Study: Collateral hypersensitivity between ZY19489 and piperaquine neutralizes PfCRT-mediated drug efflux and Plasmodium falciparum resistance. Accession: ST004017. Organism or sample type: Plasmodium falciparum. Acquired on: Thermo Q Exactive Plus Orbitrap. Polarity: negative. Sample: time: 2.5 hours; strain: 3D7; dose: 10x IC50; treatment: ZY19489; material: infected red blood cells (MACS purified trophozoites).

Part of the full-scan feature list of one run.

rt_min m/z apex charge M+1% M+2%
14.22 246.062 7.2e5 - - -
14.25 194.928 6.3e6 - - -
14.25 272.925 5.4e6 1 1 5
14.25 298.070 7.2e5 1 10 4
14.26 448.889 1.3e6 1 2 4
14.28 214.182 1.3e6 1 14 -
14.28 264.943 8.2e5 - - -
14.29 173.083 9.3e5 - - -
14.30 156.946 3.6e6 - - -
14.30 155.072 2.7e6 - - -
14.31 264.943 1.6e6 1 4 5
14.33 218.140 7.6e5 - - -
14.34 174.957 3.1e7 - - -
14.34 166.976 1.7e6 1 3 -
14.34 165.020 1.2e6 1 9 -
14.35 155.072 4.3e6 - - -
14.35 141.017 6.8e5 - - -
14.37 173.083 1.4e6 - - -
14.39 155.072 4.8e6 1 9 1
14.39 111.082 1.1e6 1 8 -
14.39 131.072 8.8e5 1 6 -
14.42 155.072 3.9e6 - - -
14.45 218.140 7.9e5 - - -
14.45 175.098 7.3e5 - - -
14.46 426.024 1.5e6 1 10 2
14.49 145.087 1.6e6 - - -
14.51 175.098 2.5e6 1 8 1
14.52 156.946 1.7e6 - - -
14.55 143.035 1.5e6 - - -
14.56 145.087 5.4e6 1 8 1
14.56 218.140 7.7e5 - - -
14.57 143.035 4.6e6 - - -
14.61 143.035 7.3e6 1 7 1
14.66 156.946 1.4e6 - - -
14.79 157.124 1.0e6 - - -
14.79 171.103 6.9e5 - - -
14.90 357.157 6.3e6 1 19 2
14.90 297.135 3.1e6 1 17 1
14.90 156.946 1.2e6 - - -
14.90 343.141 9.6e5 1 17 -
14.93 145.087 1.8e6 - - -
14.96 145.087 1.9e6 - - -
14.97 305.046 7.6e5 1 9 10
14.99 174.957 1.1e7 - - -
14.99 141.017 1.1e6 - - -
14.99 218.140 7.9e5 - - -
15.00 157.087 9.1e5 - - -
15.03 159.103 2.5e6 - - -
15.05 157.087 1.9e6 - - -
15.06 357.157 8.7e6 1 19 2
15.06 297.135 3.8e6 1 15 1
15.06 343.141 1.2e6 1 20 2
15.07 159.103 1.3e7 - - -
15.07 156.947 1.1e6 - - -
15.08 203.110 1.2e6 - - -
15.11 160.106 3.5e6 - - -
15.12 203.110 1.9e6 1 10 14
15.13 272.117 6.8e5 1 9 13
15.14 159.103 4.0e7 1 8 1
15.14 157.088 5.0e6 1 8 2
15.14 265.128 1.1e6 1 9 -
15.14 273.114 9.3e5 1 9 8
15.14 319.213 8.0e5 1 18 -
15.14 327.199 6.8e5 1 15 -
15.17 165.020 1.3e6 1 8 -
15.18 155.072 2.9e6 - - -
15.24 288.183 2.0e6 1 16 -
15.28 174.957 1.0e7 - - -
15.28 145.087 8.5e6 1 8 1
15.28 457.246 7.3e5 1 25 4
15.29 297.135 1.2e7 1 16 1
15.29 343.141 4.4e6 1 17 1
15.29 156.947 1.2e6 - - -
15.29 443.230 8.4e5 1 22 -
15.30 357.157 3.8e7 1 19 2
15.30 610.115 7.6e5 1 23 10
15.31 333.112 1.9e6 1 16 31
15.33 144.067 1.5e6 1 6 -
15.33 157.124 9.7e5 - - -
15.34 173.082 1.5e6 1 9 -
15.36 481.979 1.7e6 1 10 3
15.38 174.957 9.0e6 - - -
15.42 175.098 2.1e6 - - -
15.46 521.985 1.4e6 1 10 3
15.47 170.083 2.4e6 1 9 -
15.49 343.141 2.1e6 1 17 2
15.50 357.157 1.4e7 1 19 2
15.51 297.135 1.5e7 1 17 1
15.51 333.112 1.5e6 1 18 32
15.52 264.953 2.8e7 1 3 2
15.52 440.917 1.6e6 - - -
15.52 286.935 8.7e5 1 3 -
15.55 482.963 5.6e6 1 10 3
15.55 530.912 1.7e6 1 7 5
15.65 505.990 1.9e7 1 13 3
15.66 681.955 9.9e5 1 13 5
15.66 527.971 8.0e5 1 10 3
16.10 297.135 5.1e6 1 17 1
16.10 357.157 5.0e6 1 20 3
16.10 343.141 7.5e5 1 19 1
16.11 286.240 8.2e5 1 18 1
16.50 265.128 7.5e5 1 9 2
16.93 318.155 8.9e5 1 12 2
17.19 286.240 1.2e6 1 17 1
17.21 406.280 1.2e6 1 18 2
17.23 300.255 6.9e6 1 18 1
17.31 288.182 4.6e6 1 16 1
17.37 270.245 2.9e6 1 18 -
17.48 272.187 2.0e6 1 15 1
17.54 399.324 8.9e5 1 24 3
17.58 353.050 2.6e6 1 21 5
17.66 318.155 1.3e6 1 13 2
17.68 353.282 1.0e6 1 22 2
17.75 275.027 4.4e6 1 11 36
17.75 270.245 3.4e6 1 17 1
17.78 274.203 9.1e5 1 15 -
17.79 254.141 4.3e6 1 14 1
17.81 288.182 2.2e6 1 15 1
17.83 264.198 1.9e6 1 17 1
17.86 331.174 3.5e6 - - -
17.86 469.293 1.7e6 1 28 4
17.87 308.149 8.4e5 1 16 -
17.88 453.298 2.5e7 1 27 4
17.88 455.314 7.3e5 1 25 4
17.89 475.280 1.6e6 1 25 4
17.91 300.255 3.8e6 1 18 1
17.92 332.171 7.0e6 1 13 -
17.97 353.282 6.8e5 1 22 -
17.98 499.305 6.9e5 1 26 4
18.00 340.214 2.3e6 1 19 2
18.00 308.128 1.1e6 1 14 33
18.01 272.151 1.0e6 1 14 -
18.06 282.208 1.2e6 1 17 1
18.11 270.136 1.5e6 1 14 -
18.12 292.178 8.1e5 1 15 -
18.15 300.255 8.0e6 1 19 1
18.15 406.280 9.9e5 1 17 2
18.17 343.261 9.4e5 1 20 -
18.18 266.177 6.7e5 1 16 -
18.19 298.203 3.5e6 1 18 1
18.20 346.278 5.3e6 1 18 2
18.20 284.260 4.4e7 1 19 1
18.20 390.285 2.3e6 1 18 2
18.20 345.282 1.3e6 - - -
18.20 389.289 1.1e6 1 14 36
18.20 380.249 8.7e5 1 16 4
18.20 569.528 8.7e5 1 37 7
18.24 513.429 1.2e6 1 32 5
18.24 428.314 8.1e5 1 23 3
18.26 288.182 6.0e6 1 15 1
18.29 340.214 2.7e6 1 20 2
18.33 455.313 1.2e6 1 25 4
18.33 450.299 1.2e6 1 26 4
18.33 507.345 8.2e5 1 30 5
18.34 332.171 5.3e6 1 13 -
18.34 331.174 2.6e6 - - -
18.34 308.149 6.7e5 - - -
18.37 453.298 5.1e7 1 27 4
18.37 475.280 3.1e6 1 27 3
18.37 258.171 1.6e6 - - -
18.37 253.193 8.8e5 1 16 -
18.39 272.151 1.2e6 1 14 -
18.41 258.172 2.0e6 1 14 -
18.41 258.135 9.1e5 1 14 -
18.42 469.330 7.9e5 1 25 3
18.45 467.314 9.4e5 1 25 3
18.46 302.198 1.0e6 1 16 -
18.47 296.188 6.5e6 1 18 1
18.48 346.186 1.6e6 1 14 4
18.48 345.190 7.8e5 1 11 28
18.49 274.203 1.6e6 1 16 -
18.53 270.172 2.0e6 1 15 -
18.55 300.219 1.2e6 1 18 -
18.56 282.172 1.4e6 1 16 -
18.57 264.198 3.8e6 1 18 1
18.58 437.304 9.9e5 1 28 4
18.59 311.199 2.3e6 1 17 -
18.60 453.299 4.1e6 1 27 4
18.63 298.203 2.2e7 1 18 1
18.64 334.180 1.1e6 1 17 30
18.65 268.193 1.7e6 1 17 -
18.65 404.228 9.6e5 1 17 -
18.66 307.156 1.0e6 1 18 -
18.66 286.167 1.0e6 1 16 -
18.70 268.156 1.2e6 1 16 -
18.70 258.172 1.1e6 1 14 -
18.73 356.209 8.2e5 1 18 -
18.76 282.208 1.5e6 1 17 -
18.76 343.261 1.1e6 1 19 -
18.79 280.193 3.4e6 1 17 1
18.81 312.219 9.9e5 1 19 -
18.84 295.204 7.8e5 1 18 -
18.85 413.304 6.6e5 1 26 -
18.86 399.324 4.9e6 1 24 3
18.86 339.303 1.2e6 1 22 -
18.86 375.280 9.3e5 1 20 32
18.86 342.303 9.1e5 1 22 -
18.89 306.193 4.9e6 1 15 1
18.90 346.186 2.1e6 1 13 2
18.90 345.190 1.1e6 1 12 27
